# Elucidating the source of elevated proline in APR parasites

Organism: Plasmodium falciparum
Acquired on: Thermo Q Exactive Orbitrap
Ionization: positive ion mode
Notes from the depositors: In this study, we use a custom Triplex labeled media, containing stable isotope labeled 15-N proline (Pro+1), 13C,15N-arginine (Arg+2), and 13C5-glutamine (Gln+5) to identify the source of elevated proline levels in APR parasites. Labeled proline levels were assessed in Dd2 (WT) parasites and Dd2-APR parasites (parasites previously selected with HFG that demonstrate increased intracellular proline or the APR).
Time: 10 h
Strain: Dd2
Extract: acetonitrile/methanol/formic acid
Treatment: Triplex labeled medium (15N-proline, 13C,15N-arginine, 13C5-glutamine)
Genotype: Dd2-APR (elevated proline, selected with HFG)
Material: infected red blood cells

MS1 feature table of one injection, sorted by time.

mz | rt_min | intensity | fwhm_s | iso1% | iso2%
336.048 | 9.34 | 2.4e5 | 12 | - | -
337.172 | 9.34 | 2.0e5 | 11 | - | -
124.059 | 9.35 | 4.8e5 | 9 | - | -
116.071 | 9.36 | 9.5e5 | 1 | - | -
227.114 | 9.36 | 3.7e5 | 4 | 12 | -
417.199 | 9.36 | 1.3e6 | 5 | 19 | -
191.135 | 9.36 | 2.4e5 | 6 | - | -
245.157 | 9.36 | 2.3e5 | 4 | - | -
77.038 | 9.37 | 3.1e5 | 5 | - | -
439.181 | 9.37 | 2.2e5 | 7 | 22 | -
86.096 | 9.37 | 7.8e5 | 5 | 6 | -
335.064 | 9.37 | 7.8e5 | 14 | - | -
103.123 | 9.38 | 3.2e5 | 5 | - | -
112.051 | 9.38 | 2.2e5 | 6 | - | -
118.086 | 9.38 | 4.9e5 | 1 | - | -
145.134 | 9.40 | 1.8e5 | 6 | - | -
189.135 | 9.41 | 7.4e5 | 4 | 10 | -
73.084 | 9.42 | 7.6e5 | 5 | - | -
117.087 | 9.42 | 6.2e5 | 4 | - | -
219.142 | 9.42 | 3.1e5 | 4 | - | -
90.104 | 9.43 | 1.0e6 | 5 | - | -
191.077 | 9.43 | 6.9e5 | 5 | 11 | -
384.189 | 9.43 | 2.0e5 | 6 | - | -
231.066 | 9.43 | 1.8e5 | 5 | - | -
73.078 | 9.43 | 1.3e6 | 6 | 6 | -
84.081 | 9.43 | 1.2e6 | 3 | - | -
110.071 | 9.43 | 1.2e6 | 4 | - | -
129.102 | 9.44 | 7.6e5 | 4 | 10 | -
255.146 | 9.44 | 6.7e5 | 4 | 14 | -
169.095 | 9.44 | 6.1e5 | 3 | - | -
118.086 | 9.44 | 4.7e5 | 1 | 5 | -
191.139 | 9.44 | 2.9e5 | 5 | 8 | -
77.038 | 9.44 | 2.8e5 | 2 | - | -
273.145 | 9.44 | 3.3e5 | 5 | - | -
144.102 | 9.44 | 3.6e5 | 5 | - | -
347.122 | 9.45 | 1.0e6 | 5 | - | -
291.155 | 9.45 | 7.6e5 | 5 | 13 | -
124.059 | 9.45 | 4.3e5 | 18 | - | -
221.150 | 9.45 | 1.8e5 | 5 | - | -
431.134 | 9.45 | 2.1e5 | 16 | - | -
